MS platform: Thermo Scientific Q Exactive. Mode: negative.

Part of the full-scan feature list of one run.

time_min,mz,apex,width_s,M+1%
17.18,799.969,4.5e5,2,-
17.18,554.991,3.7e5,11,-
17.18,181.087,3.4e5,15,-
17.18,904.984,3.3e5,2,-
17.18,927.469,3.2e5,1,89
17.18,529.986,2.8e5,3,-
17.18,439.966,2.7e5,2,-
17.18,468.696,2.4e5,3,-
17.18,606.970,4.0e5,8,-
17.18,480.968,3.1e5,6,-
17.18,792.980,3.0e5,3,-
17.18,537.016,2.5e5,4,-
17.18,541.098,2.4e5,7,-
17.19,82.003,6.2e5,3,-
17.19,845.963,3.4e5,3,-
17.19,729.976,3.4e5,3,-
17.19,142.321,3.4e5,5,-
17.19,696.990,1.3e6,31,-
17.19,144.024,5.2e5,10,-
17.19,494.995,3.4e5,2,-
17.19,681.960,2.7e5,3,-
17.19,817.009,2.6e5,2,-
17.20,209.004,9.9e5,52,-
17.20,386.735,4.2e5,7,-
17.20,802.953,4.1e5,3,-
17.20,688.945,2.6e5,2,-
17.20,361.993,2.6e5,7,-
17.20,762.962,1.3e6,26,-
17.20,628.477,7.0e5,7,47
17.20,639.956,4.6e5,5,-
17.20,845.466,3.9e5,3,-
17.20,468.713,3.9e5,8,-
17.20,551.976,3.5e5,2,-
17.20,570.987,3.0e5,6,-
17.20,636.494,2.8e5,8,-
17.20,345.220,2.7e5,12,-
17.21,903.508,4.4e5,1,-
17.21,595.992,2.7e5,2,-
17.21,103.040,2.6e5,3,-
17.21,788.490,3.4e5,2,-
17.21,722.461,3.1e5,3,-
17.22,222.893,8.4e5,8,-
17.22,833.484,4.6e5,2,-
17.22,172.958,2.6e5,2,-
17.22,635.992,6.7e5,7,-
17.22,592.977,4.4e5,2,-
17.22,673.974,2.8e5,4,-
17.22,808.984,2.2e5,3,-
17.23,304.858,1.5e6,8,-
17.23,647.972,4.8e5,3,-
17.23,444.986,4.2e5,3,-
17.23,493.492,3.9e5,5,-
17.23,521.970,3.8e5,4,-
17.23,553.959,2.4e5,4,-
17.23,304.820,7.9e5,8,-
17.23,105.038,6.4e5,9,-
17.23,699.000,5.3e5,1,-
17.23,554.014,5.2e5,12,-
17.23,776.510,2.7e5,4,-
17.24,562.971,5.7e5,3,39
17.24,554.490,5.0e5,5,-
17.24,198.976,4.6e5,5,-
17.24,576.999,4.1e5,5,-
17.24,669.974,3.4e5,3,-
17.24,306.198,2.6e5,2,-
17.24,926.967,1.2e6,26,-
17.24,534.493,1.0e6,39,-
17.24,471.009,9.5e5,49,-
17.24,551.444,2.7e5,6,-
17.24,920.045,2.4e5,9,-
17.25,106.041,7.3e5,2,-
17.25,561.975,4.2e5,3,-
17.26,116.072,1.0e6,18,-
17.26,280.979,6.8e5,41,-
17.26,469.353,6.1e5,12,-
17.26,687.020,4.1e5,2,-
17.26,636.018,3.6e5,2,-
17.26,534.995,3.2e5,2,-
17.26,97.027,3.1e5,2,-
17.26,710.978,3.0e5,4,-
17.26,870.493,3.0e5,2,-
17.26,645.476,2.8e5,3,-
17.26,945.009,2.7e5,5,-
17.26,668.977,1.6e6,33,-
17.26,387.269,1.3e6,12,-
17.26,844.964,1.2e6,33,-
17.26,510.025,1.2e6,46,-
17.26,587.476,7.1e5,3,-
17.26,429.024,5.7e5,3,-
17.26,860.996,5.6e5,16,-
17.26,362.982,5.5e5,12,-
17.26,265.017,5.2e5,24,-
17.26,885.966,4.0e5,3,-
17.26,101.024,4.0e5,4,-
17.26,688.974,3.2e5,6,-
17.26,548.956,2.9e5,3,-
17.26,841.472,2.7e5,4,-
17.27,635.992,8.3e5,5,-
17.27,822.980,6.5e5,2,-
17.27,796.960,5.5e5,10,-
17.27,676.994,4.9e5,2,-
17.27,606.971,4.6e5,4,-
17.27,594.963,4.1e5,2,-
17.27,677.466,3.9e5,2,-
17.27,628.966,3.5e5,1,-
17.27,706.986,3.4e5,3,-
17.27,756.980,2.8e5,2,-
17.27,157.994,5.5e5,5,-
17.27,767.983,3.6e5,3,-
17.27,681.962,2.6e5,2,-
17.28,223.148,9.5e5,5,-
17.28,305.228,7.9e5,5,-
17.28,862.505,6.4e5,5,-
17.28,387.319,4.7e5,4,-
17.28,488.984,2.9e5,5,-
17.28,633.980,2.8e5,2,-
17.28,778.992,9.2e5,28,-
17.28,365.964,3.4e5,4,-
17.28,227.005,2.8e5,4,-
17.29,823.011,3.2e5,2,-
17.29,344.810,2.7e5,2,-
17.29,747.987,2.6e5,3,-
17.29,591.993,2.2e5,3,-
17.29,710.480,8.7e5,12,-
17.29,770.947,4.6e5,2,-
17.29,891.025,4.5e5,7,-
17.29,869.992,3.8e5,3,-
17.29,927.467,3.0e5,5,-
17.29,604.475,2.8e5,3,-
17.30,595.491,3.8e5,2,-
17.30,412.992,3.6e5,2,-
17.30,886.468,3.4e5,3,-
17.30,750.981,1.3e6,41,-
17.30,522.012,4.5e5,2,-
17.30,143.108,2.7e5,5,-
17.31,669.479,8.1e5,7,-
17.31,226.028,3.2e5,6,-
17.31,878.961,3.7e5,6,-
17.31,647.972,3.4e5,3,-
17.31,626.945,2.5e5,7,-
17.32,262.876,3.3e5,7,-
17.32,511.026,3.3e5,4,-
17.32,180.932,2.9e5,8,-
17.32,210.000,2.7e5,11,-
17.32,516.951,2.7e5,5,-
17.32,521.970,5.2e5,2,-
17.32,728.022,4.2e5,2,-
17.32,776.510,3.5e5,3,-
17.32,713.970,2.8e5,3,-
17.33,103.040,2.6e5,2,-
17.33,118.970,7.3e5,2,-
17.33,386.736,5.0e5,5,-
17.33,587.475,4.9e5,2,-
17.33,747.488,4.6e5,4,-
17.33,633.980,3.9e5,5,-
17.33,513.489,3.5e5,2,-
17.33,239.997,3.3e5,2,-
17.33,829.491,3.0e5,2,-
17.33,800.966,2.7e5,4,-
17.34,304.820,8.0e5,5,-
17.34,636.018,3.2e5,3,-
17.34,944.508,3.1e5,2,-
17.34,180.038,2.9e5,10,-
17.35,222.893,9.3e5,6,-
17.35,881.973,4.2e5,4,-
17.35,78.959,9.5e5,1,-
17.35,115.076,2.9e5,2,-
17.35,124.002,2.5e5,5,-
17.35,139.727,2.2e5,2,-
17.36,127.997,1.5e6,57,-
17.36,697.958,3.8e5,1,-
17.36,142.324,2.7e5,2,-
17.36,985.507,2.6e5,5,-
17.36,386.784,1.3e6,9,-
17.36,553.989,1.3e6,21,-
17.36,468.707,6.2e5,8,-
17.36,616.999,5.8e5,4,-
17.36,646.018,4.9e5,2,-
17.36,606.999,4.6e5,3,-
17.36,955.988,4.5e5,4,82
17.36,673.974,3.9e5,4,-
17.36,878.961,3.6e5,2,-
17.36,155.033,3.3e5,3,-
17.36,526.988,3.1e5,3,-
17.36,636.464,2.8e5,4,-
17.36,529.987,2.8e5,3,-
17.36,652.962,2.7e5,3,-
17.37,610.970,1.4e6,51,-
17.37,541.980,7.2e5,2,-
17.37,644.976,6.6e5,2,-
17.37,632.952,6.3e5,27,-
17.37,347.021,6.2e5,25,-
17.37,721.960,4.5e5,4,-
17.37,673.029,4.1e5,4,-
17.37,759.468,4.0e5,3,-
17.37,870.493,3.8e5,3,-
17.37,712.964,3.6e5,2,-
17.37,904.984,3.5e5,5,-
17.37,550.624,3.1e5,3,-
17.37,361.993,2.7e5,10,-
17.37,520.974,2.6e5,3,-
17.37,428.023,1.6e6,52,-
17.37,575.495,1.5e6,39,-
17.37,78.959,1.1e6,11,-
17.37,305.227,8.3e5,3,-
17.37,840.971,5.3e5,2,-
17.37,387.318,4.7e5,3,-
17.37,794.966,3.0e5,2,-
17.37,882.474,2.9e5,2,-
17.37,886.467,2.3e5,3,-
17.38,685.976,5.8e5,2,-
17.38,781.003,4.5e5,2,-
17.38,846.031,3.5e5,2,-
17.38,942.997,3.4e5,3,-
17.38,833.984,3.0e5,3,-
17.38,896.023,3.0e5,2,-
17.38,914.986,6.7e5,5,-
17.38,603.973,5.2e5,3,-
17.38,554.490,4.5e5,4,-
17.38,665.984,4.5e5,2,-
17.38,598.955,4.4e5,10,-
17.38,893.954,4.1e5,3,-
17.38,142.322,3.9e5,2,-
17.38,139.730,3.6e5,5,-
17.38,829.991,2.7e5,3,-
17.39,751.482,8.3e5,6,-
17.39,592.028,4.7e5,4,-
17.39,602.977,4.5e5,3,-
17.39,534.994,4.0e5,4,-
17.39,97.027,4.0e5,2,-
17.39,940.012,3.9e5,1,-
17.39,87.009,3.4e5,6,-
17.39,480.969,3.4e5,2,-
17.40,832.983,1.0e6,22,-
17.40,142.074,6.7e5,6,-
17.40,706.986,3.9e5,6,-
17.40,858.511,3.6e5,3,-
17.40,551.447,3.2e5,4,-
17.40,263.149,2.5e5,4,-
17.40,468.639,2.5e5,2,-
17.40,805.029,2.4e5,2,115
17.41,222.892,9.5e5,4,-
17.41,304.818,8.7e5,3,-
17.41,561.976,4.8e5,2,-
17.41,712.964,3.2e5,4,-
17.41,693.964,2.8e5,3,-
17.41,387.269,1.4e6,6,9
17.41,373.011,1.0e6,47,-
17.41,82.003,7.4e5,11,-
17.41,469.356,6.6e5,5,-
17.41,386.734,4.8e5,3,-
17.41,606.971,3.9e5,2,-
17.41,967.969,3.7e5,2,-
17.41,673.997,3.2e5,3,-
17.42,472.037,4.2e5,2,-
17.42,583.483,4.0e5,3,-
17.42,606.941,2.7e5,3,-
17.43,881.972,5.1e5,5,-
17.43,922.973,5.1e5,4,-
17.43,387.316,4.9e5,4,-
17.43,934.953,4.7e5,2,-
17.43,526.987,2.9e5,2,-
17.43,756.982,2.8e5,2,-
17.43,292.003,2.8e5,1,-
17.43,892.028,2.8e5,3,-
17.43,282.975,2.2e5,6,-
17.44,305.226,8.5e5,5,-
17.44,767.983,3.7e5,11,-
17.44,845.464,3.0e5,3,-
17.44,223.147,1.0e6,5,-
17.44,140.888,9.7e5,4,-
17.44,944.508,5.0e5,6,-
17.44,469.345,4.1e5,4,-
17.44,605.017,3.7e5,5,-
17.44,811.949,3.5e5,7,-
17.44,142.322,3.3e5,5,-
17.44,703.012,3.1e5,2,-
17.44,682.025,3.0e5,2,-
17.45,899.512,3.5e5,4,-
17.45,633.536,2.6e5,5,-
17.45,635.015,1.5e6,47,-
17.45,903.507,8.1e5,1,-
17.45,635.992,7.5e5,2,-
17.45,676.965,7.1e5,6,-
17.45,833.485,6.8e5,9,-
17.45,728.022,6.4e5,3,-
17.45,455.014,5.7e5,12,-
17.45,817.510,5.5e5,5,-
17.45,665.984,5.0e5,5,-
17.45,362.982,4.7e5,2,-
17.45,255.233,3.1e5,1,-
17.45,554.991,2.9e5,2,-
17.45,542.480,2.9e5,2,-
17.45,927.469,2.8e5,3,148
17.45,788.990,2.6e5,2,-
17.46,494.995,3.4e5,2,-
17.46,365.964,3.0e5,2,-
17.46,833.984,3.3e5,3,-
17.47,776.510,6.6e5,2,-
17.47,781.002,4.6e5,3,-
17.47,774.975,3.9e5,4,-
17.47,792.984,3.6e5,2,-
17.47,554.490,3.2e5,2,-
17.47,639.957,2.9e5,2,-
17.47,822.006,1.7e6,40,-
17.47,852.952,5.0e5,2,-
17.47,550.621,4.0e5,5,-
17.47,911.495,3.9e5,2,-
17.47,643.979,3.1e5,5,-
17.47,845.967,3.1e5,4,-
17.47,878.962,2.9e5,7,-
17.48,468.708,6.9e5,9,-
17.48,846.030,3.8e5,3,-
17.48,261.979,2.9e5,5,-
17.48,952.494,2.7e5,5,-
17.48,197.049,3.6e5,2,-
17.48,654.003,2.9e5,1,-
17.49,291.008,1.3e6,49,-
17.49,594.990,1.2e6,6,-
17.49,504.972,5.7e5,5,-
17.49,650.987,5.1e5,3,-
17.49,677.466,3.4e5,6,-
17.49,364.978,3.1e5,3,-
17.49,905.014,3.1e5,4,-
17.50,386.786,1.5e6,9,-
17.50,222.892,9.5e5,6,-
17.50,304.819,8.7e5,5,-
17.50,141.966,7.5e5,6,19
17.50,424.983,3.2e5,3,-
17.50,647.972,3.1e5,4,-
17.50,183.014,3.0e5,6,-
17.50,262.877,2.8e5,7,-
17.50,821.504,8.1e5,13,-
17.50,603.974,7.2e5,3,-
17.50,747.488,6.2e5,3,-
17.50,788.490,5.1e5,5,-
17.50,874.486,5.0e5,4,-
17.51,792.484,6.9e5,3,-
17.51,755.976,5.5e5,6,-
17.51,362.982,5.2e5,5,-
17.51,554.040,3.7e5,2,-
17.51,542.482,3.4e5,2,-
17.51,546.474,3.1e5,4,-
17.51,764.528,3.1e5,2,-
17.51,141.967,5.7e5,5,-
17.51,386.740,4.6e5,1,-
17.51,587.475,4.0e5,2,-
17.51,919.982,3.6e5,2,-
17.52,659.002,5.5e5,8,-
17.52,962.050,5.0e5,5,-
17.52,561.975,4.9e5,1,-
17.52,851.025,4.4e5,2,-
17.52,521.970,3.9e5,1,-
17.52,927.967,3.3e5,2,-
17.52,860.938,2.7e5,2,-
17.52,657.498,1.6e6,36,-
17.52,140.799,6.5e5,2,-
17.52,728.022,4.9e5,3,-
17.53,198.976,5.1e5,3,-
17.53,747.988,4.4e5,4,-
17.53,922.972,4.3e5,2,70
17.53,823.011,4.2e5,4,-
17.53,955.988,3.6e5,3,-
17.53,896.020,3.1e5,5,-
17.53,712.964,2.9e5,6,-
17.53,951.994,4.5e5,2,-
17.53,788.988,3.4e5,2,-
17.53,695.006,3.3e5,10,-
17.54,805.029,5.4e5,2,-
17.54,616.998,4.6e5,6,-
17.54,721.957,3.8e5,2,-
17.54,511.026,3.8e5,7,-
17.54,800.968,3.3e5,3,-
17.54,345.221,3.0e5,9,-
17.54,726.982,2.8e5,5,-
17.54,223.148,9.9e5,5,-
17.54,469.418,2.6e5,4,-
17.55,838.543,4.1e5,3,-
17.55,142.074,7.7e5,4,-
17.55,633.981,3.1e5,4,-
17.56,604.516,9.7e5,25,-
17.56,635.963,6.1e5,5,-
17.56,144.024,5.6e5,11,-
17.56,932.527,4.9e5,2,-
17.56,100.010,4.2e5,1,-
17.56,306.198,2.9e5,5,-
17.56,82.003,6.6e5,4,-
17.56,390.001,3.1e5,2,-
17.56,553.959,2.9e5,4,-
17.56,860.938,2.3e5,4,-
17.57,682.025,3.6e5,5,-
17.57,662.011,3.2e5,2,-
17.57,945.008,3.0e5,2,-
17.57,386.735,5.5e5,6,-
17.57,829.991,4.1e5,5,-
17.57,576.974,4.0e5,2,-
17.57,824.997,3.0e5,3,-
17.57,807.957,3.0e5,4,-
17.58,140.889,9.5e5,8,-
17.58,222.893,9.3e5,6,-
